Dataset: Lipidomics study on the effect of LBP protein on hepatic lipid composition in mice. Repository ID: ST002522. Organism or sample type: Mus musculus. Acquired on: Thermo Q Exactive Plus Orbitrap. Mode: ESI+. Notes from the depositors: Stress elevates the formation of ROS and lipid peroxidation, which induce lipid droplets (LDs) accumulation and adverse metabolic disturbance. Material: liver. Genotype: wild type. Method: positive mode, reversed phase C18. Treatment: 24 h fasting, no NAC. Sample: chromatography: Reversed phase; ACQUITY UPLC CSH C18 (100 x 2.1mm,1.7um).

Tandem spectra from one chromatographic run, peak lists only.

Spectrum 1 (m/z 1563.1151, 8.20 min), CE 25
184.0729: 100.0, 807.5714: 6.4, 756.5527: 6.2, 185.0762: 6.0, 757.5560: 5.7
806.5680: 5.7, 1563.1176: 4.3, 86.0968: 4.2, 198.0887: 2.0, 124.9997: 1.7

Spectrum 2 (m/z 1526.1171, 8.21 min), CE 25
184.0729: 100.0, 744.5527: 10.0, 782.5681: 9.9, 1526.1132: 4.3, 86.0968: 3.6
198.0887: 1.8, 124.9997: 1.6, 185.0761: 1.6

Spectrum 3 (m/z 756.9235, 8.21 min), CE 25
184.0730: 100.0, 86.0968: 4.2, 124.9996: 2.1, 185.0760: 1.2

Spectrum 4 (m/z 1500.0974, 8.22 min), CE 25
184.0728: 100.0, 756.5520: 13.4, 744.5526: 13.1, 1500.0989: 5.1, 86.0968: 3.6
198.0886: 1.9, 124.9997: 1.4, 184.1118: 1.0

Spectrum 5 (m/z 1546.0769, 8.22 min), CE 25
184.0730: 100.0, 756.5525: 13.3, 185.0763: 4.5, 782.5688: 4.2, 86.0968: 3.4
807.5715: 3.4, 808.5763: 2.1, 806.5664: 1.8, 124.9997: 1.7

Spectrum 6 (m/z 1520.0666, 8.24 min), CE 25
184.0729: 100.0, 806.5675: 15.7, 756.5522: 9.0, 86.0968: 3.0, 124.9996: 1.6
782.5685: 1.1

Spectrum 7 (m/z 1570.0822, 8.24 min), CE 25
184.0729: 100.0, 806.5676: 23.9, 86.0968: 3.4, 124.9997: 1.7

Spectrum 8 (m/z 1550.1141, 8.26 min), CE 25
184.0729: 100.0, 807.5710: 7.3, 744.5530: 7.0, 185.0762: 6.2, 806.5683: 6.2
745.5563: 6.0, 86.0968: 4.0, 198.0886: 1.7, 124.9997: 1.6

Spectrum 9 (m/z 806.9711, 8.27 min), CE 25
184.0730: 100.0, 86.0968: 5.2, 124.9997: 2.6

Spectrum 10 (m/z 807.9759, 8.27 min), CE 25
184.0730: 100.0, 185.0764: 12.3, 86.0968: 5.2, 124.9997: 2.8

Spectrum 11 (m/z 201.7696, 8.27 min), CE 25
164.6886: 100.0, 163.7629: 80.3, 98.1358: 71.6, 99.3566: 69.3, 115.6094: 68.7
189.1407: 67.3, 80.4463: 62.9

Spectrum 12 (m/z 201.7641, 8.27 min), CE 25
93.4918: 100.0, 152.6405: 97.9

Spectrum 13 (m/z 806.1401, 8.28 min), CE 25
184.0730: 100.0, 86.0969: 4.3, 124.9998: 2.0

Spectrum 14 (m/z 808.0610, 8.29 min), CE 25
184.0730: 100.0, 185.0765: 12.9, 86.0969: 7.4, 124.9997: 4.3, 98.9843: 1.2

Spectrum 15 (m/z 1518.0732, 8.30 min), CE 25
184.0728: 100.0, 807.5673: 11.4, 806.5520: 7.5, 185.0775: 7.3, 978.7864: 6.2
264.3177: 6.2, 781.6709: 6.1, 81.6873: 6.0, 163.2444: 6.0, 177.2936: 5.9
710.5853: 5.8, 261.9804: 5.5, 376.2345: 4.9, 98.2714: 4.9, 92.9404: 4.8

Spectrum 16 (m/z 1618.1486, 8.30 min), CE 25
184.0730: 100.0, 185.0764: 27.1, 186.0773: 21.5, 809.5779: 10.3, 810.5808: 8.2
808.5750: 8.2, 86.0968: 4.9, 1618.1477: 4.7, 187.0807: 4.0, 811.5842: 3.9
807.5696: 3.7, 124.9997: 2.6, 806.5688: 1.5, 87.1001: 1.5, 198.0886: 1.4

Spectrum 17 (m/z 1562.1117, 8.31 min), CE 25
184.0729: 100.0, 806.5681: 11.6, 756.5522: 10.5, 86.0968: 4.0, 1562.1130: 3.5
124.9996: 1.8, 198.0887: 1.7, 184.1115: 1.0

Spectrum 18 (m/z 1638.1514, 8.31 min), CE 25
184.0729: 100.0, 806.5679: 10.5, 832.5834: 10.3, 86.0968: 4.9, 1638.1484: 2.1
124.9997: 2.0, 198.0887: 1.8, 104.1072: 1.1

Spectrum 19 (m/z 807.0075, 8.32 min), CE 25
184.0730: 100.0, 86.0968: 5.0, 124.9997: 2.4

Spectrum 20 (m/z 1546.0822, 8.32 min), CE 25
184.0728: 100.0, 806.5671: 28.0, 86.0968: 3.2, 124.9996: 1.7

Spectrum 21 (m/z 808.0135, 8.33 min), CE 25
184.0730: 100.0, 185.0764: 12.8, 86.0968: 5.5, 124.9997: 3.2

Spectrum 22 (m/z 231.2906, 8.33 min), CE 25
177.6629: 100.0, 162.7822: 98.6, 93.2663: 94.0

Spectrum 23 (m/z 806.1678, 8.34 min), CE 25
184.0730: 100.0, 86.0968: 4.6, 124.9998: 2.3

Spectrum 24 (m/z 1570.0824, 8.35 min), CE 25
184.0729: 100.0, 806.5679: 25.6, 86.0968: 3.4, 124.9996: 1.8, 829.5500: 1.3

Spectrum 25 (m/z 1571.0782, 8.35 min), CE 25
184.0730: 100.0, 807.5712: 13.8, 806.5681: 12.7, 185.0764: 6.1, 86.0968: 3.4
124.9996: 1.9

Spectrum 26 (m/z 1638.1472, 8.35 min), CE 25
184.0727: 100.0, 185.0754: 6.0, 86.0968: 5.1, 806.5677: 5.0, 833.5866: 4.9
832.5833: 4.7, 807.5708: 4.7, 124.9996: 2.4, 198.0885: 2.0, 104.1071: 1.1

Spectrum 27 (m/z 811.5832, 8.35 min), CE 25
184.0730: 100.0, 186.0774: 59.1, 185.0764: 47.1, 187.0807: 16.4, 811.5836: 10.3
86.0968: 6.7, 188.0819: 4.7, 626.5184: 2.9, 124.9996: 2.6, 87.1000: 2.4
127.0037: 1.0, 104.1072: 1.0

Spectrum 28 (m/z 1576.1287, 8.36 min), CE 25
184.0729: 100.0, 806.5679: 11.1, 770.5681: 10.9, 86.0968: 4.0, 1576.1290: 4.0
198.0885: 1.8, 124.9996: 1.7, 104.1071: 1.0

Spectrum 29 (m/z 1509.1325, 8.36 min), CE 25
184.0728: 100.0, 806.5678: 8.9, 703.5737: 4.5, 86.0968: 3.7, 124.9996: 1.9
1509.1366: 1.6, 104.1071: 1.5, 989.6342: 1.3, 198.0886: 1.2

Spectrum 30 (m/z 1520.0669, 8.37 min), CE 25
184.0730: 100.0, 806.5676: 25.4, 86.0968: 3.1, 124.9996: 1.9

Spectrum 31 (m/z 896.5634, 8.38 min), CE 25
623.5021: 100.0, 220.0365: 10.0, 158.0808: 5.7, 95.0858: 5.3, 81.0703: 4.0
91.0546: 4.0, 176.0914: 3.6, 313.2729: 3.5, 109.1014: 3.2, 131.0853: 3.1
93.0701: 3.1, 239.2362: 2.9, 79.0547: 2.8, 119.0855: 2.7, 105.0701: 2.5
85.1016: 2.4, 83.0859: 2.3, 117.0699: 2.3, 122.0600: 2.0, 145.1009: 1.9
107.0858: 1.8, 274.0675: 1.8

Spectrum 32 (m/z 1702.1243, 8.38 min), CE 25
184.0729: 100.0, 806.5679: 15.6, 807.5710: 14.8, 185.0762: 5.6, 86.0968: 3.8
124.9997: 2.2

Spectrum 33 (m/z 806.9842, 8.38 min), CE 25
184.0730: 100.0, 86.0968: 4.8, 124.9998: 2.6

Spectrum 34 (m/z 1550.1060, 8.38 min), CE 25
184.0730: 100.0, 806.5686: 11.0, 744.5527: 9.9, 86.0968: 4.1, 1550.1133: 3.3
185.0764: 2.8, 124.9998: 1.8, 198.0885: 1.5, 808.5724: 1.5, 807.5750: 1.4
186.0772: 1.4, 809.5738: 1.2, 104.1072: 1.1

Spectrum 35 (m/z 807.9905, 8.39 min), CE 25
184.0729: 100.0, 185.0763: 12.9, 86.0968: 4.9, 124.9996: 2.7

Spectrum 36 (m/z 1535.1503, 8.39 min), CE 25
184.0727: 100.0, 832.5832: 9.4, 703.5732: 4.5, 86.0968: 3.6, 124.9996: 1.8
1535.1498: 1.7, 104.1071: 1.6, 198.0884: 1.2, 1015.6500: 1.2

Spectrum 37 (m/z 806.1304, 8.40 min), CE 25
184.0728: 100.0, 86.0968: 4.2, 124.9996: 2.1

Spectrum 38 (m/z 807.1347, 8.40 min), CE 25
184.0728: 100.0, 86.0967: 4.6, 185.0762: 3.7, 124.9996: 2.6

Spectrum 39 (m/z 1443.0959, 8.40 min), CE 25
184.0731: 100.0, 703.5748: 8.2, 86.0970: 2.6, 124.9998: 1.5, 104.1074: 1.1

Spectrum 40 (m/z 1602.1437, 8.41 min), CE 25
184.0728: 100.0, 832.5829: 10.1, 770.5676: 9.2, 86.0967: 4.5, 1602.1460: 3.2
198.0885: 2.2, 124.9995: 1.9, 104.1071: 1.6, 185.0761: 1.5

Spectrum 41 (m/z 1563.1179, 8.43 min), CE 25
184.0729: 100.0, 807.5710: 6.5, 185.0763: 6.2, 806.5681: 6.1, 756.5525: 5.7
757.5558: 5.7, 1563.1157: 4.3, 86.0968: 4.2, 124.9996: 1.8, 198.0885: 1.7
104.1071: 1.1

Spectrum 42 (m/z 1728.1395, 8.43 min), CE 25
184.0729: 100.0, 832.5835: 24.0, 86.0968: 4.0, 124.9997: 2.4, 806.5663: 1.5

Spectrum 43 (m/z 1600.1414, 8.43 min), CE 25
184.0730: 100.0, 185.0764: 5.8, 806.5682: 5.4, 86.0968: 5.2, 794.5756: 4.8
1600.1249: 2.8, 793.5905: 2.7, 104.1071: 2.6, 198.0886: 2.4, 807.5712: 2.3
124.9997: 1.9, 792.5850: 1.6, 550.3287: 1.5, 808.5815: 1.3

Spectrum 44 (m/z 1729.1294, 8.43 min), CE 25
184.0729: 100.0, 832.5837: 13.4, 833.5871: 13.1, 185.0763: 5.4, 86.0968: 4.4
124.9997: 2.3, 806.5670: 1.3, 807.5716: 1.1

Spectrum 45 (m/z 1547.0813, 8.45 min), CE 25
184.0728: 100.0, 807.5704: 14.0, 806.5675: 12.2, 185.0762: 6.4, 86.0967: 3.4
124.9997: 1.8

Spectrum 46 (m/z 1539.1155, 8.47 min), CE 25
184.0729: 100.0, 185.0763: 6.5, 86.0968: 4.2, 1539.1150: 3.9, 833.5878: 3.3
706.5378: 3.3, 807.5707: 3.1, 832.5829: 2.9, 732.5538: 2.8, 707.5397: 2.6
806.5681: 2.5, 733.5571: 2.4, 124.9996: 1.6, 198.0888: 1.6, 104.1072: 1.0

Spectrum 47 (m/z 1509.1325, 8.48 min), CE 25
184.0729: 100.0, 806.5679: 8.8, 703.5736: 4.3, 86.0968: 3.5, 1509.1324: 1.8
124.9997: 1.6, 104.1072: 1.5, 989.6354: 1.2, 198.0889: 1.2

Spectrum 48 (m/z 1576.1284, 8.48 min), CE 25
184.0730: 100.0, 185.0763: 5.9, 807.5714: 5.6, 806.5682: 5.5, 770.5688: 5.3
771.5714: 4.6, 86.0968: 4.1, 198.0887: 1.8, 124.9997: 1.7, 104.1071: 1.0

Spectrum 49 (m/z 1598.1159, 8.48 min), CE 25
184.0728: 100.0, 807.5709: 9.6, 806.5681: 9.4, 185.0760: 5.9, 86.0968: 4.0
124.9997: 2.1, 184.1115: 1.0

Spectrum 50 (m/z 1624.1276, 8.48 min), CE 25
184.0728: 100.0, 832.5834: 20.4, 86.0968: 4.8, 124.9997: 2.2, 550.3276: 1.9
792.5859: 1.1, 198.0887: 1.1

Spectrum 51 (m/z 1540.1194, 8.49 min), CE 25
184.0730: 100.0, 185.0764: 11.3, 807.5704: 4.7, 1540.1213: 4.5, 733.5564: 4.0
86.0968: 4.0, 808.5748: 3.5, 732.5537: 2.9, 806.5699: 2.6, 734.5613: 2.6
186.0771: 2.1, 198.0890: 1.9, 124.9995: 1.7, 833.5886: 1.2, 707.5382: 1.1
104.1071: 1.0

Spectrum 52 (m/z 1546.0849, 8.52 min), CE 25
184.0729: 100.0, 806.5681: 13.6, 832.5835: 8.6, 86.0968: 3.5, 124.9997: 2.1
754.5339: 1.5, 782.5673: 1.2, 184.1119: 1.0

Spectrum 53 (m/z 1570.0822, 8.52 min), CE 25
184.0730: 100.0, 806.5676: 20.4, 86.0968: 4.1, 124.9995: 1.8, 832.5831: 1.5
185.0762: 1.3

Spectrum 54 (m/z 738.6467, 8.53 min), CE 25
184.0730: 100.0, 597.4868: 4.0, 86.0968: 3.7, 124.9997: 1.9

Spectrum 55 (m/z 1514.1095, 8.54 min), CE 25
184.0728: 100.0, 782.5678: 9.8, 732.5526: 9.6, 86.0968: 3.7, 1514.1149: 3.6
198.0886: 1.8, 124.9997: 1.6

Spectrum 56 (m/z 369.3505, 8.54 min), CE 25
369.3506: 100.0, 161.1322: 27.6, 147.1165: 23.3, 135.1167: 18.7, 95.0858: 13.8
175.1479: 12.5, 149.1321: 12.4, 109.1013: 12.1, 81.0703: 9.4, 243.2101: 8.8
215.1792: 7.1, 163.1481: 6.4, 123.1168: 6.3, 257.2263: 6.3, 287.2722: 6.3
189.1635: 6.2, 203.1792: 6.0, 121.1011: 5.9, 97.1014: 5.5, 133.1010: 5.3
83.0859: 5.3, 111.1170: 5.2

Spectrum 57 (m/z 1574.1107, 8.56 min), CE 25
184.0729: 100.0, 782.5677: 21.9, 86.0968: 3.5, 124.9997: 1.9

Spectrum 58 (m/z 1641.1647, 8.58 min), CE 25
184.0730: 100.0, 858.5992: 6.5, 782.5682: 6.4, 859.6023: 6.4, 783.5717: 5.7
185.0763: 5.5, 86.0968: 4.1, 1641.1647: 3.2, 124.9996: 1.9, 198.0885: 1.8
104.1072: 1.1

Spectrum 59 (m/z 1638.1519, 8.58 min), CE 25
184.0730: 100.0, 806.5690: 12.4, 832.5836: 11.2, 86.0968: 5.0, 301.2209: 3.1
198.0895: 2.6, 124.9998: 1.4, 432.3827: 1.2, 389.0898: 1.1, 357.5861: 1.0
325.9388: 1.0, 208.6045: 1.0, 298.4828: 1.0

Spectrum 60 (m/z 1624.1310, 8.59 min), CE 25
184.0729: 100.0, 301.2139: 12.4, 301.2489: 7.3, 782.5659: 7.3, 827.4152: 6.3
88.2127: 5.9, 78.6785: 5.8, 196.1685: 5.8, 591.5204: 5.7, 297.9030: 5.6
